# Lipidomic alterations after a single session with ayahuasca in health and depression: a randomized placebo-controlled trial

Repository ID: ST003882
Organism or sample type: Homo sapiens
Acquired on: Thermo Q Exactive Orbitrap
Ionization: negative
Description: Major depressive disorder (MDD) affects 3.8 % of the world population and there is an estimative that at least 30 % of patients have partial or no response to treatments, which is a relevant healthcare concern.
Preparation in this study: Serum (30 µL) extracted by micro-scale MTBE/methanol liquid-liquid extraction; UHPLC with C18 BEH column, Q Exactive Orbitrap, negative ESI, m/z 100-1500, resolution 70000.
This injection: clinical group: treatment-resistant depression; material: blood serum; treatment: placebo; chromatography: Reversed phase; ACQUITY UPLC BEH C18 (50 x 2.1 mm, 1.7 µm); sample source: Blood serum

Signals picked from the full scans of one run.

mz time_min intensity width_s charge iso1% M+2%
112.0015 5.77 7.6e4 4 - - -
316.9247 5.79 7.8e4 5 - - -
376.9435 5.79 7.7e4 6 - - -
116.0798 5.79 7.7e4 21 - - -
361.1865 5.80 8.2e4 6 - - -
467.2860 5.81 2.6e5 104 - - -
141.0110 5.81 2.4e5 4 - - -
290.9057 5.81 1.0e5 4 - - -
387.2025 5.81 9.3e4 54 - - -
343.0368 5.81 9.0e4 13 - - -
512.8384 5.81 7.9e4 12 - - -
147.9629 5.82 2.1e5 117 - - -
217.0901 5.82 1.2e5 5 - - -
283.1916 5.82 1.1e5 19 - - -
396.1458 5.82 9.1e4 13 - - -
224.0231 5.82 9.0e4 14 - - -
451.8751 5.82 8.1e4 24 - - -
215.0100 5.85 1.7e5 22 - - -
216.9888 5.85 1.5e5 9 - - -
146.9599 5.86 1.9e5 17 - - -
364.9280 5.86 1.1e5 35 - - -
225.1133 5.86 9.3e4 19 - - -
161.0455 5.87 1.0e5 28 - - -
155.1077 5.87 8.7e4 45 - - -
139.0231 5.87 8.0e4 17 - - -
412.9503 5.88 9.7e4 26 - - -
157.9941 5.88 8.6e4 22 - - -
129.0193 5.90 1.2e5 25 - - -
290.9059 5.90 1.0e5 9 - - -
175.0974 5.90 9.8e4 9 - - -
508.8128 5.90 8.6e4 19 - - -
217.0867 5.91 1.5e5 14 - - -
457.9982 5.92 1.3e5 17 - - -
131.0614 5.92 8.7e4 17 - - -
136.8631 5.92 7.7e4 9 - - -
149.0607 5.93 9.0e4 9 - - -
183.0330 5.93 8.6e4 9 - - -
217.0904 5.94 1.0e5 3 - - -
217.1081 5.95 9.9e4 58 - - -
141.0626 5.95 9.7e4 3 - - -
237.9504 5.97 1.0e5 40 - - -
146.9183 5.97 8.4e4 32 - - -
167.0714 5.98 8.5e4 4 - - -
229.1079 5.98 7.8e4 12 - - -
217.0136 5.99 3.1e5 7 - - -
243.9530 5.99 1.4e5 31 - - -
619.3000 5.99 1.2e5 4 - - -
188.0104 5.99 8.7e4 6 - - -
141.0223 6.00 2.8e5 85 - - -
141.0615 6.00 1.3e5 18 - - -
231.0873 6.00 8.9e4 38 - - -
140.9863 6.00 8.2e4 53 - - -
141.0124 6.01 2.2e5 7 - - -
118.0411 6.01 1.2e5 45 - - -
474.8538 6.01 1.0e5 13 - - -
406.9361 6.01 7.6e4 14 - - -
415.3067 6.03 2.0e5 11 - - -
219.9991 6.03 9.4e4 23 - - -
169.0170 6.03 7.6e4 24 - - -
229.1442 6.04 9.8e4 16 - - -
309.2799 6.05 1.9e5 5 - - -
331.1762 6.05 8.4e4 22 - - -
224.0233 6.06 8.9e4 20 - - -
117.0558 6.08 8.5e4 23 - - -
188.8975 6.09 2.8e5 115 - - -
216.9187 6.09 1.6e5 32 - - -
465.2796 6.09 1.4e5 25 - - -
543.2296 6.09 9.9e4 10 - - -
287.0444 6.09 8.1e4 5 - - -
457.9983 6.10 1.1e5 70 - - -
480.3098 6.11 1.3e5 6 - - -
178.9631 6.12 1.0e5 93 - - -
316.9251 6.12 8.1e4 12 - - -
217.0171 6.15 1.3e5 8 - - -
216.9156 6.15 1.2e5 4 - - -
300.2626 6.15 1.0e5 40 - - -
254.9067 6.15 8.0e4 6 - - -
445.2433 6.16 9.0e4 10 - - -
209.0043 6.16 8.1e4 25 - - -
508.3567 6.16 7.8e4 10 - - -
221.9993 6.17 1.0e5 78 - - -
842.5913 6.17 8.8e4 15 - - -
165.0408 6.17 8.0e4 23 - - -
245.1031 6.17 8.0e4 15 - - -
246.9941 6.18 1.1e5 42 - - -
413.2204 6.18 9.4e4 37 - - -
391.3053 6.18 8.5e4 32 - - -
385.9704 6.19 1.5e5 20 - - -
175.0975 6.19 1.1e5 93 - - -
218.9632 6.19 9.5e4 13 - - -
161.0455 6.19 8.8e4 31 - - -
591.2793 6.19 8.3e4 14 - - -
153.0920 6.19 7.7e4 6 - - -
146.9603 6.21 1.8e5 27 - - -
127.0764 6.21 9.4e4 61 - - -
157.0355 6.21 8.5e4 48 - - -
140.9732 6.22 1.2e5 6 - - -
197.9631 6.23 2.1e5 115 - - -
255.1237 6.23 9.0e4 9 - - -
183.0330 6.24 9.0e4 17 - - -
217.0140 6.26 3.5e5 11 - - -
465.3350 6.26 1.0e5 9 - - -
343.0368 6.26 8.3e4 22 - - -
298.2469 6.26 8.2e4 4 - - -
428.9147 6.26 8.1e4 9 - - -
435.8603 6.26 7.9e4 12 - - -
259.1553 6.28 9.3e4 14 - - -
259.1189 6.28 8.6e4 17 - - -
412.8736 6.29 9.4e4 49 - - -
211.9313 6.30 9.3e4 34 - - -
194.9058 6.30 7.6e4 12 - - -
148.9701 6.31 3.8e5 118 - - -
141.0921 6.31 1.2e5 201 - - -
157.9941 6.31 8.6e4 19 - - -
451.8753 6.31 8.2e4 19 - - -
391.3157 6.33 9.7e4 44 - - -
619.2998 6.33 9.7e4 13 - - -
569.2222 6.33 9.3e4 22 - - -
225.1134 6.33 8.1e4 7 - - -
301.1655 6.33 8.1e4 27 - - -
403.3065 6.34 3.3e5 7 1 41 -
209.0043 6.34 1.0e5 10 - - -
146.9194 6.34 7.9e4 7 - - -
412.8955 6.35 1.5e5 62 - - -
347.1710 6.35 7.7e4 11 - - -
146.9598 6.36 1.9e5 18 - - -
229.1079 6.36 7.9e4 17 - - -
229.1443 6.38 9.9e4 38 - - -
424.8562 6.38 9.5e4 64 - - -
131.0350 6.39 7.7e4 9 - - -
301.0106 6.40 1.2e5 160 - - -
300.0805 6.40 8.4e4 10 - - -
140.9731 6.41 1.4e5 6 - - -
513.3034 6.41 9.5e4 17 - - -
217.0131 6.44 3.1e5 9 - - -
230.9344 6.44 9.0e4 32 - - -
231.9432 6.44 8.1e4 22 - - -
187.0611 6.44 7.6e4 7 - - -
543.2293 6.45 8.9e4 23 - - -
188.9718 6.46 9.7e4 15 - - -
410.1622 6.46 9.3e4 3 - - -
345.1554 6.46 9.0e4 63 - - -
471.2629 6.46 7.9e4 17 - - -
508.8123 6.46 7.8e4 3 - - -
375.1663 6.46 7.8e4 8 - - -
187.1340 6.47 9.2e4 45 - - -
127.0400 6.48 1.2e5 23 - - -
176.9809 6.48 9.6e4 49 - - -
136.8630 6.48 9.1e4 19 - - -
286.9508 6.48 8.0e4 38 - - -
219.9991 6.50 9.9e4 25 - - -
216.9168 6.51 1.4e5 18 - - -
224.0231 6.51 7.9e4 14 - - -
141.0111 6.52 2.5e5 5 - - -
442.9797 6.52 1.7e5 18 - - -
375.8941 6.52 1.2e5 92 - - -
146.9182 6.52 8.9e4 78 - - -
216.9847 6.52 8.7e4 9 - - -
141.0631 6.52 8.5e4 6 - - -
403.1966 6.52 7.6e4 11 - - -
257.1030 6.53 1.1e5 69 - - -
223.0283 6.53 8.5e4 5 - - -
539.3450 6.53 7.7e4 7 - - -
249.1497 6.54 9.3e4 6 - - -
122.0248 6.54 7.8e4 9 - - -
223.7983 6.55 1.0e5 17 - - -
225.1133 6.57 9.7e4 12 - - -
316.9244 6.57 8.6e4 4 - - -
428.9149 6.57 8.1e4 19 - - -
517.0031 6.57 8.1e4 36 - - -
216.9943 6.58 3.0e5 16 - - -
311.2953 6.58 1.2e5 12 - - -
283.1915 6.58 9.2e4 27 - - -
387.2027 6.59 1.2e5 49 - - -
568.9479 6.59 8.7e4 10 - - -
125.0432 6.62 1.1e5 27 - - -
255.9605 6.62 7.8e4 10 - - -
513.3035 6.62 7.6e4 10 - - -
327.2538 6.62 7.6e4 13 - - -
469.8851 6.63 1.7e5 114 - - -
547.3113 6.63 1.2e5 65 - - -
229.1079 6.63 9.2e4 10 - - -
183.0330 6.63 8.0e4 7 - - -
183.0046 6.63 7.7e4 8 - - -
217.0876 6.64 1.4e5 19 - - -
246.9940 6.64 1.0e5 22 - - -
357.1919 6.64 9.3e4 30 - - -
472.9164 6.64 7.6e4 9 - - -
140.9736 6.65 1.2e5 7 - - -
145.0869 6.65 9.3e4 25 - - -
255.1238 6.65 8.5e4 23 - - -
522.2387 6.65 8.1e4 15 - - -
156.9810 6.65 7.7e4 36 - - -
165.0408 6.66 8.0e4 14 - - -
580.3618 6.66 7.9e4 9 - - -
178.0954 6.69 9.2e4 66 - - -
468.8367 6.70 9.3e4 11 - - -
300.2629 6.70 9.0e4 4 - - -
259.1553 6.70 8.0e4 19 - - -
347.8781 6.70 7.9e4 38 - - -
